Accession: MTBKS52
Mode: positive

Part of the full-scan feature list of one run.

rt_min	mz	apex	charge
10.78	125.965	1.2e1	-
10.80	186.962	8.1e1	1
10.80	139.992	5.8e1	-
10.80	596.278	5.1e0	-
10.81	110.519	1.2e1	-
10.81	256.916	8.1e0	-
10.81	241.886	5.8e1	-
10.81	103.951	3.0e0	-
10.82	101.504	7.4e0	-
10.83	112.522	1.8e1	-
10.84	236.931	7.1e0	-
10.85	335.261	6.4e1	-
10.85	114.024	6.9e0	-
10.86	169.982	2.4e1	-
10.86	131.972	6.1e0	-
10.86	178.988	5.1e0	-
10.86	471.170	4.1e0	-
10.86	139.987	6.6e1	-
10.86	100.508	4.3e1	-
10.87	258.890	2.8e1	-
10.87	101.012	1.0e1	-
10.87	131.936	7.1e0	-
10.87	126.949	5.4e0	-
10.89	113.013	2.0e1	-
10.89	144.980	1.1e1	-
10.89	110.514	7.1e0	-
10.89	208.957	6.1e0	-
10.92	126.963	1.1e1	-
10.92	256.908	9.6e0	-
10.92	101.510	8.1e0	-
10.93	140.999	3.4e1	-
10.93	171.995	1.5e1	-
10.94	111.980	2.5e1	-
10.95	241.887	5.4e1	-
10.96	110.017	5.4e1	-
10.96	100.506	4.5e1	-
10.96	245.896	9.3e0	-
10.97	112.517	2.1e1	-
10.98	278.216	5.6e1	-
10.99	110.020	5.7e1	-
10.99	184.989	5.5e1	-
10.99	169.983	2.2e1	-
11.00	182.981	4.3e1	-
11.00	172.960	1.2e1	-
11.01	139.010	7.1e0	-
11.01	140.946	7.1e0	-
11.03	165.984	2.2e1	-
11.03	372.155	7.1e0	-
11.04	111.520	4.4e1	-
11.05	242.884	1.2e1	-
11.05	163.988	8.1e0	-
11.06	117.963	1.6e1	-
11.06	275.884	8.1e0	-
11.07	130.969	6.2e1	-
11.07	146.987	6.3e0	-
11.08	100.012	1.6e1	-
11.08	101.503	1.0e1	-
11.08	304.911	9.1e0	-
11.08	259.878	6.1e0	-
11.08	186.966	7.1e1	-
11.08	166.994	3.2e0	-
11.09	241.890	5.5e1	-
11.10	200.997	7.1e0	-
11.11	112.959	1.8e1	-
11.11	126.970	1.2e1	-
11.11	114.077	6.5e0	-
11.12	140.996	3.4e1	-
11.12	113.019	2.1e1	-
11.12	117.959	1.9e1	-
11.12	306.904	9.8e0	-
11.12	215.877	3.0e0	-
11.13	159.962	1.3e1	-
11.14	114.975	1.2e1	-
11.14	184.985	4.9e1	-
11.14	124.965	6.1e0	-
11.16	111.978	3.1e1	-
11.16	133.935	5.1e0	-
11.17	182.981	4.7e1	-
11.18	108.968	6.1e0	-
11.18	147.933	4.1e0	-
11.19	139.991	7.9e1	-
11.19	100.510	4.4e1	-
11.19	157.999	6.1e0	-
11.19	114.066	6.1e0	-
11.20	112.963	2.1e1	-
11.20	101.067	2.0e1	-
11.20	144.984	1.2e1	-
11.20	339.180	3.0e0	-
11.21	480.281	2.7e1	-
11.21	169.980	2.6e1	-
11.21	113.012	2.3e1	-
11.21	125.980	1.2e1	-
11.22	131.932	5.1e0	-
11.23	262.855	5.1e0	-
11.24	146.968	7.1e0	-
11.24	127.959	7.1e0	-
11.25	128.953	6.8e1	-
11.26	110.962	6.9e0	-
11.27	208.947	3.0e0	-
11.28	282.907	1.1e1	-
11.28	114.016	8.1e0	-
11.29	241.890	4.6e1	-
11.29	223.990	1.3e1	-
11.29	188.973	7.6e0	-
11.29	102.081	5.1e0	-
11.30	145.958	2.1e1	-
11.30	138.993	9.1e0	-
11.30	140.993	3.1e1	-
11.30	129.043	4.1e0	-
11.32	163.999	1.0e1	-
11.33	110.516	8.1e0	-
11.33	108.969	4.5e0	-
11.34	115.965	3.9e1	-
11.34	568.220	1.6e1	-
11.34	126.970	1.6e1	-
11.35	113.016	2.6e1	-
11.35	137.976	1.5e1	-
11.35	100.016	1.4e1	-
11.35	109.516	6.1e0	-
11.36	241.887	5.7e1	-
11.36	111.520	4.1e1	-
11.36	111.980	2.7e1	-
11.36	144.981	1.4e1	-
11.38	532.353	2.8e1	-
11.39	109.025	7.1e0	-
11.40	558.163	7.1e1	-
11.40	528.249	5.1e1	-
11.40	154.993	4.1e1	-
11.41	559.175	6.9e1	-
11.41	507.279	1.3e1	-
11.41	308.049	1.1e1	-
11.42	186.968	7.1e1	-
11.42	130.970	4.8e1	-
11.43	139.991	7.4e1	-
11.43	147.968	1.4e1	-
11.44	156.993	1.9e1	-
11.44	144.997	1.0e1	-
11.45	112.525	1.9e1	-
11.45	138.980	1.0e1	-
11.45	172.007	9.7e0	-
11.45	101.503	8.1e0	-
11.46	223.980	2.2e1	-
11.46	169.981	2.1e1	-
11.48	479.296	6.4e1	-
11.50	258.894	2.4e1	-
11.50	116.971	4.1e0	-
11.51	100.508	5.3e1	-
11.51	243.878	2.5e1	-
11.51	260.895	1.4e1	-
11.52	523.286	5.9e1	-
11.52	479.287	4.0e1	-
11.52	278.606	4.1e0	-
11.52	137.970	1.4e1	-
11.52	613.146	4.1e0	-
11.53	284.907	1.2e1	-
11.53	188.980	6.1e0	-
11.53	127.966	6.0e0	-
11.53	102.504	4.1e0	-
11.54	111.523	3.7e1	-
11.54	140.997	3.4e1	-
11.55	112.515	2.5e1	-
11.55	185.988	1.0e1	-
11.57	495.201	5.1e0	-
11.57	139.990	8.1e1	-
11.57	533.334	1.0e1	-
11.58	184.992	5.8e1	-
11.58	131.927	8.1e0	-
11.59	125.974	1.6e1	-
11.59	137.969	1.5e1	-
11.60	537.301	7.9e1	-
11.60	561.267	4.9e1	-
11.60	130.967	4.5e1	-
11.60	140.955	1.7e1	-
11.60	638.256	9.1e0	-
11.61	112.960	2.0e1	-
11.61	100.013	1.1e1	-
11.61	717.136	7.1e0	-
11.61	273.885	7.1e0	-
11.62	635.210	9.0e1	-
11.62	580.283	5.9e1	-
11.62	261.220	4.2e1	-
11.62	636.195	2.8e1	-
11.63	143.962	5.0e1	-
11.63	156.981	2.6e1	-
11.63	570.224	1.1e1	1
11.64	172.002	1.6e1	-
11.65	236.942	9.1e0	-
11.65	158.001	8.1e0	-
11.66	154.957	1.4e1	-
11.66	169.975	1.2e1	-
11.67	117.955	2.0e1	-
11.67	303.893	1.3e1	-
11.68	354.285	1.1e1	-
11.68	102.027	7.1e0	-
11.69	117.965	1.6e1	-
11.69	112.970	1.3e1	-
11.70	124.969	1.6e1	-
11.71	100.506	6.0e1	-
11.71	128.952	5.6e1	-
11.71	113.016	2.7e1	-
11.72	112.958	1.8e1	-
11.72	164.002	1.5e1	-
11.72	110.512	1.1e1	-
11.72	245.875	1.0e1	-
11.72	174.956	5.1e0	-
11.73	155.968	6.3e0	-
11.74	126.959	8.1e0	-
11.75	184.988	5.4e1	-
11.75	286.912	6.9e0	-
11.76	117.962	1.9e1	-
11.76	282.093	6.1e0	-
11.77	527.239	3.6e1	-
11.77	558.158	2.1e1	-
11.78	333.248	5.5e1	-
11.78	242.894	1.3e1	-
11.78	101.084	8.4e0	-
11.78	124.944	7.1e0	-
11.79	279.236	7.5e1	-
11.79	223.993	2.9e1	-
11.79	102.085	5.4e0	-
11.80	130.970	4.5e1	-
11.80	101.499	6.1e0	-
11.81	137.972	1.7e1	-
11.81	138.967	1.2e1	-
11.81	179.993	5.1e0	-
11.82	126.968	1.5e1	-
11.82	202.987	3.0e0	-
11.83	469.122	1.1e1	-
11.84	130.965	4.2e1	-
11.84	113.017	3.3e1	-
11.84	145.946	1.9e1	-
11.84	110.518	8.1e0	-
11.84	224.997	7.1e0	-
11.85	143.963	4.9e1	-
11.85	169.978	1.6e1	-
11.85	133.934	7.3e0	-
11.85	111.521	5.6e1	-
11.85	563.190	2.2e1	-
11.85	508.268	1.5e1	-
11.85	114.010	1.0e1	-
11.86	130.970	3.2e1	-
11.86	100.014	1.1e1	-
11.86	127.960	1.0e1	-
11.87	111.982	2.2e1	-
11.88	128.955	5.9e1	-
11.88	616.435	5.9e0	-
11.89	186.964	7.3e1	-
11.89	241.889	6.1e1	-
11.89	115.968	3.7e1	-
11.90	274.884	1.7e1	-
11.90	213.891	9.1e0	-
11.90	143.965	5.8e1	-
11.90	393.335	5.8e0	-
11.91	111.515	3.5e1	-
11.91	112.519	3.0e1	-
11.92	113.014	2.7e1	-
11.92	101.003	1.0e1	-
11.93	126.971	2.0e1	-
11.93	142.962	1.3e1	-
11.93	101.078	1.0e1	-
11.94	335.262	2.2e1	-
11.94	108.016	8.1e0	-
11.94	497.320	6.1e0	-
11.94	187.960	6.1e0	-
11.94	108.520	4.1e0	-
11.96	125.964	2.0e1	-
11.96	108.961	1.4e1	-
11.96	171.996	9.1e0	-
11.96	577.427	8.1e0	-
11.96	522.305	2.3e1	-
11.96	282.903	1.5e1	-
11.96	112.957	1.5e1	-
11.97	112.963	1.4e1	-
11.98	182.973	7.4e1	-
11.98	117.962	1.7e1	-
11.98	542.424	1.3e1	-
11.99	204.973	6.1e0	-
12.00	101.512	1.5e1	-
12.00	174.962	7.7e0	-
12.00	101.006	7.1e0	-
12.01	165.987	3.1e1	-
12.01	113.018	2.6e1	-
12.01	115.968	4.5e1	-
12.01	159.975	1.7e1	-
12.02	102.502	5.9e0	-
12.03	489.338	5.7e1	-
12.03	572.422	2.2e1	-
12.03	126.986	1.2e1	-
12.03	635.248	5.1e0	-
12.04	415.300	4.0e1	-
12.04	126.967	1.4e1	-
12.04	356.834	3.0e0	-
12.05	256.924	1.1e1	-
12.06	140.954	3.9e1	-
12.06	352.308	2.7e1	-
12.06	111.976	2.2e1	-
12.06	100.006	1.4e1	-
12.06	172.982	1.3e1	-
12.06	268.919	5.1e0	-
12.07	396.336	8.2e1	-
12.07	223.994	3.8e1	-
12.07	579.302	3.4e1	-
12.07	620.301	1.0e1	-
12.07	100.959	9.1e0	-
12.07	379.307	9.3e1	-
12.07	109.024	8.1e0	-
12.08	598.315	1.2e1	-
12.08	224.997	1.1e1	-
12.08	146.990	7.1e0	-
12.09	485.376	2.0e1	-
12.10	196.004	1.3e1	-
12.10	124.969	1.1e1	-
12.11	110.019	7.0e1	-
12.11	327.248	2.4e1	-
12.11	153.989	1.1e1	-
12.12	455.274	3.0e1	-
12.12	352.315	1.6e1	-
12.13	184.988	6.7e1	-
12.13	101.012	9.1e0	-
12.14	113.521	6.1e0	-
12.15	327.254	3.3e1	-
12.15	112.963	1.3e1	-
12.15	149.989	1.1e1	-
12.16	415.297	4.6e1	-
12.16	101.499	8.4e0	-
12.18	154.976	4.8e1	-
12.18	122.971	4.1e0	-
12.19	186.973	6.5e1	-
12.19	241.886	5.8e1	-
12.19	145.978	1.0e1	-
12.20	576.421	1.0e1	-
12.22	371.281	5.0e1	-
12.23	141.001	3.3e1	-
12.23	405.268	1.1e1	-
12.23	433.243	1.8e1	-
12.23	112.959	1.4e1	-
12.23	100.954	7.2e0	-
12.24	111.521	5.6e1	-
12.24	149.997	1.2e1	-
12.24	305.261	8.7e0	-
12.25	193.007	8.1e0	-
12.25	336.869	3.0e0	-
12.26	165.988	5.4e1	-
12.27	449.280	1.7e1	-
12.27	144.983	1.6e1	-
12.27	163.994	1.5e1	-
12.27	133.932	5.4e0	-
12.28	293.890	6.1e0	-
12.28	109.031	4.0e0	-
12.29	182.970	8.9e1	-
12.29	101.005	1.4e1	-
12.29	160.983	7.1e0	-
12.30	149.986	1.6e1	-
12.31	165.992	4.3e1	-
12.31	242.883	1.1e1	-
12.32	186.970	6.9e1	-
12.32	522.358	6.1e1	-
12.32	100.011	2.2e1	-
12.32	270.892	1.4e1	-
12.33	112.515	3.3e1	-
12.33	113.015	3.3e1	-
12.33	117.958	1.7e1	-
12.33	102.512	9.1e0	-
12.34	100.508	6.1e1	-
12.35	116.973	4.1e0	-
12.36	100.957	8.7e0	-
12.36	561.372	4.1e0	-
12.37	223.989	4.9e1	-
12.37	102.101	3.6e0	-
12.38	241.884	5.7e1	-
12.38	243.887	3.0e1	-
12.39	125.964	2.1e1	-
12.39	205.193	1.3e1	-
12.39	313.948	4.1e0	-
12.40	109.517	8.1e0	-
12.40	114.014	5.8e0	-
12.40	109.964	5.3e0	-
12.42	304.895	7.4e0	-
12.45	113.966	6.3e1	-
12.45	140.958	4.7e1	-
12.45	108.521	5.1e0	-
12.47	260.887	7.4e0	-
12.48	140.997	3.9e1	-
12.49	109.971	9.1e0	-
12.50	165.988	4.9e1	-
12.50	473.340	1.3e1	-
12.50	110.973	1.2e1	-
12.50	224.990	1.0e1	-
12.50	299.893	9.1e0	-
12.50	101.009	8.2e0	-
12.50	108.962	2.2e1	-
12.50	101.069	1.9e1	-
12.50	109.521	5.1e0	-
12.50	139.024	4.1e0	-
12.51	182.972	8.1e1	-
12.51	184.989	7.6e1	-
12.51	172.962	1.5e1	-
12.51	258.878	1.4e1	-
12.52	112.518	3.7e1	-
12.52	108.958	2.6e1	-
